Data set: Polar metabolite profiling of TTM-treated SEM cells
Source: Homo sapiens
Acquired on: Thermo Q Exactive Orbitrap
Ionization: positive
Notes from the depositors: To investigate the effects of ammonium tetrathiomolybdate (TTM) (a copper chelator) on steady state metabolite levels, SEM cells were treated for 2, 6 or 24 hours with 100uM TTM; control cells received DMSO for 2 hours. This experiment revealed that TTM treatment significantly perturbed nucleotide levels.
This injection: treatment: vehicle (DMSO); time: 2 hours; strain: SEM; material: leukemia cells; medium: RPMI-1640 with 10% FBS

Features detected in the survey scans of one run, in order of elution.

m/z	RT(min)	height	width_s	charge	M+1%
190.083	6.76	2.4e5	16	-	-
182.049	6.76	2.4e5	10	-	-
192.051	6.76	1.9e5	8	-	-
262.112	6.76	1.8e5	43	-	-
90.092	6.78	7.6e5	22	-	-
288.108	6.78	6.2e5	32	-	-
195.077	6.78	5.6e5	21	-	-
361.077	6.78	2.7e5	24	-	-
184.080	6.78	2.6e5	19	-	-
117.114	6.78	1.8e5	17	-	-
256.176	6.78	1.5e5	28	-	-
373.076	6.78	1.5e5	30	-	-
324.129	6.78	1.5e5	29	-	-
422.131	6.78	1.4e5	10	-	-
281.114	6.78	1.4e5	34	-	-
297.193	6.78	1.3e5	16	-	-
760.586	6.78	1.3e5	28	-	-
122.060	6.78	1.2e5	9	-	-
207.098	6.78	1.1e5	6	-	-
107.061	6.78	1.1e5	12	-	-
114.055	6.80	4.7e5	23	-	-
322.125	6.80	2.6e5	15	-	-
156.139	6.80	2.3e5	84	-	-
213.124	6.80	2.3e5	54	-	-
103.039	6.80	2.1e5	15	-	-
179.043	6.80	2.1e5	28	-	-
254.114	6.80	1.4e5	14	-	-
170.082	6.80	1.2e5	12	-	-
155.107	6.80	1.1e5	5	-	-
226.160	6.80	1.0e5	13	-	-
294.083	6.80	1.0e5	7	-	-
182.166	6.82	8.5e5	176	-	-
272.088	6.82	6.1e5	16	-	-
95.061	6.82	4.8e5	21	-	-
194.067	6.82	4.3e5	12	-	-
290.135	6.82	3.1e5	13	-	-
215.114	6.82	2.6e5	13	-	-
296.149	6.82	2.6e5	10	-	-
276.119	6.82	2.4e5	19	-	-
216.051	6.82	2.0e5	10	-	-
722.512	6.82	1.9e5	137	-	-
181.061	6.82	1.8e5	45	-	-
382.136	6.82	1.7e5	24	-	-
406.135	6.82	1.6e5	35	-	-
306.100	6.82	1.4e5	6	-	-
235.072	6.82	1.3e5	14	-	-
402.104	6.82	1.1e5	12	-	-
251.067	6.82	1.1e5	6	-	-
123.092	6.82	1.1e5	10	-	-
210.197	6.84	5.0e5	144	-	-
170.118	6.84	2.6e5	69	-	-
228.098	6.84	2.0e5	27	-	-
136.061	6.84	1.8e5	34	-	-
193.061	6.84	1.7e5	38	-	-
116.107	6.84	1.7e5	24	-	-
148.061	6.86	3.8e5	19	-	-
123.097	6.86	1.8e5	9	-	-
286.249	6.86	1.5e5	112	-	-
85.029	6.86	1.2e5	6	-	-
164.144	6.88	3.1e5	183	-	-
238.129	6.88	2.7e5	12	-	-
237.170	6.88	2.1e5	115	-	-
175.072	6.88	1.7e5	17	-	-
445.384	6.88	1.2e5	20	-	-
188.056	6.88	1.2e5	18	-	-
106.087	6.88	1.1e5	27	-	-
210.077	6.90	4.1e5	19	-	-
331.065	6.90	1.7e5	13	-	-
352.125	6.90	1.4e5	15	-	-
117.139	6.90	1.1e5	22	-	-
416.120	6.90	1.0e5	13	-	-
260.113	6.92	9.3e5	16	-	-
277.137	6.92	8.1e5	14	-	-
158.166	6.92	4.8e5	87	-	-
156.102	6.92	3.8e5	16	-	-
336.177	6.92	3.0e5	10	-	-
128.035	6.92	1.9e5	17	-	-
347.146	6.92	1.7e5	35	-	-
185.165	6.92	1.5e5	30	-	-
442.099	6.92	1.3e5	8	-	-
324.093	6.92	1.3e5	7	-	-
378.140	6.92	1.3e5	13	-	-
131.118	6.92	1.2e5	33	-	-
424.365	6.92	1.1e5	16	-	-
285.120	6.92	1.1e5	9	-	-
124.087	6.94	9.3e5	472	-	-
299.119	6.94	6.6e5	14	-	-
444.381	6.94	4.4e5	103	-	-
202.119	6.94	2.9e5	33	-	-
271.141	6.94	2.7e5	15	-	-
220.130	6.94	1.9e5	14	-	-
290.124	6.94	1.7e5	61	-	-
244.094	6.94	1.5e5	24	-	-
190.050	6.94	1.0e5	8	-	-
199.181	6.94	1.0e5	8	-	-
233.077	6.94	9.7e4	9	-	-
360.130	6.94	9.1e4	12	-	-
116.066	6.95	5.8e5	6	-	-
109.040	6.95	4.1e5	37	-	-
438.380	6.95	1.7e5	52	-	-
293.196	6.95	1.3e5	23	-	-
245.084	6.95	1.2e5	13	-	-
118.065	6.95	1.2e5	17	-	-
395.996	6.95	1.2e5	8	-	-
304.301	6.95	1.1e5	10	-	-
173.067	6.95	1.0e5	8	-	-
215.067	6.97	6.3e5	60	-	-
137.035	6.97	5.3e5	15	-	-
172.080	6.97	1.3e5	18	-	-
123.041	6.97	1.2e5	12	-	-
230.086	6.99	3.4e5	16	-	-
155.011	6.99	2.5e5	16	-	-
315.093	6.99	1.3e5	12	-	-
329.135	6.99	1.2e5	15	-	-
156.049	6.99	1.1e5	5	-	-
238.093	6.99	1.0e5	7	-	-
116.079	7.01	2.2e5	20	-	-
145.170	7.01	2.0e5	69	-	-
122.080	7.01	1.5e5	14	-	-
161.056	7.01	1.4e5	8	-	-
476.141	7.01	1.3e5	10	-	-
377.156	7.01	1.2e5	12	-	-
418.135	7.01	9.9e4	8	-	-
116.063	7.03	3.0e5	15	-	-
194.049	7.03	2.2e5	16	-	-
203.075	7.03	1.2e5	15	-	-
163.076	7.03	1.1e5	7	-	-
358.369	7.03	1.0e5	8	-	-
121.088	7.07	1.6e5	16	-	-
121.081	7.09	8.5e5	16	-	-
75.076	7.09	8.3e5	17	-	-
159.158	7.09	4.1e5	102	-	-
294.133	7.09	2.9e5	14	-	-
157.098	7.09	2.5e5	18	-	-
166.098	7.09	2.3e5	46	-	-
146.166	7.09	1.9e5	23	-	-
448.365	7.09	1.8e5	81	-	-
380.338	7.09	1.4e5	35	-	-
526.433	7.09	1.4e5	17	-	-
413.023	7.09	1.2e5	10	-	-
308.280	7.09	1.2e5	9	-	-
420.151	7.09	1.2e5	14	-	-
137.108	7.09	1.1e5	12	-	-
354.203	7.09	1.1e5	9	-	-
274.275	7.09	9.2e4	10	-	-
269.114	7.11	9.7e5	30	1	13
158.093	7.11	5.7e5	18	-	-
721.508	7.11	3.9e5	319	-	-
210.101	7.11	2.0e5	81	-	-
199.108	7.11	1.6e5	44	-	-
207.125	7.11	1.6e5	60	-	-
125.108	7.11	1.4e5	34	-	-
281.077	7.11	1.4e5	17	-	-
468.391	7.11	1.3e5	13	-	-
408.369	7.11	1.3e5	15	-	-
245.066	7.11	1.2e5	9	-	-
448.146	7.11	1.1e5	9	-	-
300.203	7.11	1.1e5	12	-	-
126.128	7.11	1.1e5	13	-	-
496.422	7.11	1.1e5	9	-	-
160.181	7.11	1.0e5	7	-	-
326.254	7.11	1.0e5	9	-	-
384.297	7.13	1.2e5	12	-	-
122.088	7.13	1.1e5	8	-	-
142.070	7.13	1.1e5	13	-	-
208.061	7.13	1.0e5	9	-	-
387.141	7.13	9.5e4	10	-	-
150.067	7.15	1.4e5	12	-	-
116.084	7.15	1.4e5	8	-	-
327.159	7.17	5.5e5	18	-	-
174.053	7.17	1.7e5	13	-	-
160.097	7.17	1.6e5	44	-	-
247.167	7.19	1.6e5	16	-	-
189.124	7.19	1.5e5	15	-	-
244.191	7.19	1.4e5	45	-	-
164.067	7.19	1.1e5	12	-	-
172.097	7.19	1.0e5	9	-	-
457.305	7.20	2.9e5	183	-	-
786.166	7.20	2.5e5	17	-	-
150.998	7.20	1.6e5	9	-	-
142.087	7.20	9.9e4	8	-	-
130.159	7.22	8.1e5	100	-	-
202.083	7.22	2.1e5	15	-	-
198.149	7.22	1.5e5	40	-	-
263.070	7.22	1.4e5	7	-	-
384.093	7.22	1.4e5	14	-	-
336.311	7.22	1.2e5	13	-	-
394.354	7.22	1.1e5	16	-	-
348.141	7.24	2.1e5	24	-	-
313.144	7.24	1.6e5	47	-	-
295.093	7.24	1.3e5	13	-	-
115.087	7.24	1.1e5	29	-	-
168.158	7.24	1.1e5	16	-	-
113.035	7.26	4.8e5	18	-	-
207.106	7.26	1.6e5	5	-	-
136.061	7.26	1.4e5	12	-	-
96.045	7.26	9.9e4	10	-	-
227.056	7.30	2.4e5	21	-	-
254.033	7.32	7.1e5	10	-	-
359.109	7.32	5.6e5	23	-	-
